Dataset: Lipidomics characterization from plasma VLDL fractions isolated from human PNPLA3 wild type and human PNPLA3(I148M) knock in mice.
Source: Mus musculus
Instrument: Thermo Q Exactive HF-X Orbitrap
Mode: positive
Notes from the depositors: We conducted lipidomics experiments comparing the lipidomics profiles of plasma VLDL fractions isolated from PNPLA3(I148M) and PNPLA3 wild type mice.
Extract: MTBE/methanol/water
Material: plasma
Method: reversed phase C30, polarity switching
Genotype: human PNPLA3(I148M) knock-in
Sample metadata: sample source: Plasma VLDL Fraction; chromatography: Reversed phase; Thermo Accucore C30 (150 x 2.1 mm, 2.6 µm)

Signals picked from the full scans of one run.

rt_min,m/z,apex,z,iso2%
15.08,248.1505,1.0e5,-,-
15.08,210.1700,1.0e5,-,-
15.08,212.1758,1.0e5,-,-
15.08,266.2227,1.0e5,-,-
15.08,211.1441,1.0e5,-,-
15.10,251.1253,1.2e5,-,-
15.10,381.1496,1.0e5,-,-
15.10,343.2457,1.0e5,-,-
15.11,353.1933,1.0e5,-,-
15.12,313.1982,2.1e5,-,-
15.12,243.0194,1.2e5,-,-
15.12,240.1706,1.1e5,-,-
15.12,249.1461,1.1e5,-,-
15.12,294.2278,1.0e5,-,-
15.12,307.1881,9.8e4,-,-
15.15,241.0697,1.4e5,-,-
15.15,1008.8679,1.2e5,-,-
15.15,321.2398,1.1e5,-,-
15.15,340.3323,1.1e5,-,-
15.15,238.1661,1.1e5,-,-
15.15,321.2645,9.8e4,-,-
15.17,287.1829,1.0e5,-,-
15.17,353.2298,9.6e4,-,-
15.18,297.2034,1.7e5,-,-
15.18,263.1494,9.9e4,-,-
15.18,282.1175,9.8e4,-,-
15.18,629.5037,9.4e4,-,-
15.20,668.6179,1.4e5,-,-
15.20,216.1457,1.2e5,-,-
15.20,246.1205,1.1e5,-,-
15.20,266.1385,1.1e5,-,-
15.20,245.1364,1.1e5,-,-
15.20,210.0852,1.0e5,-,-
15.20,211.1692,1.0e5,-,-
15.20,254.1692,9.5e4,-,-
15.23,364.3057,1.3e5,-,-
15.23,744.6733,1.2e5,-,-
15.23,335.2192,1.0e5,-,-
15.23,271.1880,9.5e4,-,-
15.24,378.3212,1.1e5,-,-
15.24,238.1660,1.1e5,-,-
15.24,321.2037,1.0e5,-,-
15.26,233.1536,1.2e5,-,-
15.26,271.1765,1.1e5,-,-
15.26,353.1933,9.7e4,-,-
15.27,550.5393,1.6e5,-,-
15.27,605.5988,1.4e5,-,-
15.27,343.2457,1.2e5,-,-
15.27,337.1606,1.1e5,-,-
15.27,546.2859,1.1e5,-,-
15.27,429.3190,1.1e5,-,-
15.29,222.1349,1.4e5,-,-
15.29,267.1930,1.3e5,-,-
15.29,335.2553,1.2e5,-,-
15.29,667.6631,1.1e5,-,-
15.29,230.1752,1.1e5,-,-
15.29,306.0314,1.0e5,-,-
15.30,240.1809,1.1e5,-,-
15.30,277.2021,1.0e5,-,-
15.30,201.1235,1.0e5,-,-
15.32,275.1466,1.2e5,-,-
15.33,246.2428,1.4e5,-,-
15.33,714.6597,1.2e5,-,-
15.33,503.4939,1.1e5,-,-
15.33,266.1386,1.0e5,-,-
15.33,413.3238,9.6e4,-,-
15.34,227.2118,1.1e5,-,-
15.36,294.9389,1.4e5,-,-
15.36,381.1496,1.2e5,-,-
15.36,278.1602,1.1e5,-,-
15.36,282.1176,1.1e5,-,-
15.36,341.1570,9.8e4,-,-
15.37,1011.9084,1.3e5,-,-
15.37,216.1595,1.0e5,-,-
15.37,432.2386,9.8e4,-,-
15.40,288.9219,2.2e5,-,-
15.40,220.9347,1.4e5,-,-
15.40,339.0516,1.1e5,-,-
15.40,275.2774,9.9e4,-,-
15.40,248.1868,9.7e4,-,-
15.42,343.0450,1.0e5,-,-
15.42,256.1908,1.0e5,-,-
15.42,307.1882,1.0e5,-,-
15.42,225.1606,9.8e4,-,-
15.43,407.3352,9.7e4,-,-
15.43,294.2279,9.7e4,-,-
15.45,321.2643,1.2e5,-,-
15.46,665.6002,1.5e5,-,-
15.46,378.3213,1.1e5,-,-
15.46,503.4940,1.1e5,-,-
15.46,266.1387,1.0e5,-,-
15.46,430.3644,1.0e5,-,-
15.48,211.1442,1.0e5,-,-
15.48,302.3054,9.6e4,-,-
15.49,659.5140,2.0e5,-,-
15.49,800.6190,1.3e5,-,-
15.51,311.1449,1.0e5,-,-
15.52,229.1047,1.5e5,-,-
15.52,235.1916,1.2e5,-,-
15.52,228.1457,1.2e5,-,-
15.52,494.4766,1.1e5,-,-
15.52,242.1611,1.0e5,-,-
15.52,238.1662,9.8e4,-,-
15.52,222.1349,9.7e4,-,-
15.54,610.5410,1.5e5,-,-
15.54,307.1881,9.7e4,-,-
15.57,641.5122,1.2e5,-,-
15.57,344.0472,1.1e5,-,-
15.57,1034.8921,1.1e5,-,-
15.57,275.1466,1.1e5,-,-
15.57,249.1462,1.0e5,-,-
15.58,521.4549,1.4e5,-,-
15.58,546.2857,1.1e5,-,-
15.58,414.2700,9.8e4,-,-
15.58,217.1197,9.8e4,-,-
15.58,337.1981,9.7e4,-,-
15.60,1011.9071,2.4e5,-,-
15.60,221.1013,1.1e5,-,-
15.60,335.2193,1.0e5,-,-
15.61,373.1832,1.0e5,-,-
15.62,340.3322,1.1e5,-,-
15.62,381.1498,9.7e4,-,-
15.64,425.2872,2.1e5,-,-
15.64,1012.9105,1.6e5,1,-
15.64,219.0859,1.3e5,-,-
15.64,343.2458,1.2e5,-,-
15.64,216.1595,1.0e5,-,-
15.64,321.2038,9.8e4,-,-
15.64,305.0291,9.6e4,-,-
15.64,1001.9060,9.4e4,-,-
15.65,1033.8890,1.6e5,-,-
15.65,216.1457,1.3e5,-,-
15.67,786.6864,1.3e5,-,-
15.67,629.5037,1.1e5,-,-
15.67,327.2019,1.0e5,-,-
15.67,335.2555,9.9e4,-,-
15.67,714.6593,9.6e4,-,-
15.68,428.3889,1.3e5,-,-
15.68,353.1933,1.0e5,-,-
15.70,245.1362,1.2e5,-,-
15.70,201.1235,1.1e5,-,-
15.71,291.2538,1.4e5,-,-
15.71,356.9095,1.2e5,-,-
15.71,378.3214,1.1e5,-,-
15.71,381.3405,1.1e5,-,-
15.73,392.2879,9.8e4,-,-
15.74,476.3070,1.3e5,-,-
15.74,207.1493,1.0e5,-,-
15.74,248.1869,9.8e4,-,-
15.76,266.1476,9.9e4,-,-
15.79,641.5985,4.2e5,1,-
15.79,621.6298,2.1e5,-,-
15.79,643.6105,1.6e5,-,-
15.79,215.1755,1.1e5,-,-
15.79,309.1673,1.1e5,-,-
15.82,730.6610,1.4e5,-,-
15.82,760.6307,1.3e5,-,-
15.82,203.1504,1.2e5,-,-
15.82,256.1907,1.0e5,-,-
15.83,503.4938,1.1e5,-,-
15.83,233.1536,9.8e4,-,-
15.84,275.1171,1.4e5,-,-
15.84,339.2140,1.4e5,-,-
15.84,240.1531,1.3e5,-,-
15.86,632.5829,1.6e5,-,-
15.86,279.1576,1.2e5,-,-
15.86,251.1254,1.1e5,-,-
15.86,329.1569,1.0e5,-,-
15.86,341.2299,9.5e4,-,-
15.87,811.6696,2.1e5,-,-
15.87,366.1394,1.4e5,-,-
15.87,353.2296,1.3e5,-,-
15.87,224.9474,1.3e5,-,-
15.87,263.1866,1.2e5,-,-
15.87,240.1809,1.1e5,-,-
15.87,390.2980,9.7e4,-,-
15.89,1000.9023,1.6e5,-,-
15.89,238.1662,1.4e5,-,-
15.89,759.6729,1.3e5,-,-
15.89,229.1047,1.3e5,-,-
15.89,211.1442,1.2e5,-,-
15.89,723.5185,1.1e5,-,-
15.89,341.1571,1.0e5,-,-
15.90,570.5472,2.7e5,-,-
15.90,551.2410,1.3e5,-,-
15.90,430.3644,1.1e5,-,-
15.90,311.1448,1.1e5,-,-
15.90,1042.9266,1.0e5,-,-
15.92,299.2581,2.8e5,-,-
15.92,346.3330,2.7e5,-,-
15.92,294.2279,1.3e5,-,-
15.92,381.3406,1.2e5,-,-
15.92,327.2018,9.5e4,-,-
15.93,218.1081,1.6e5,-,-
15.93,251.2230,1.5e5,-,-
15.93,747.5239,1.4e5,-,-
15.93,392.2880,1.3e5,-,-
15.93,221.1013,1.2e5,-,-
15.93,277.2020,1.2e5,-,-
15.93,228.1168,1.2e5,-,-
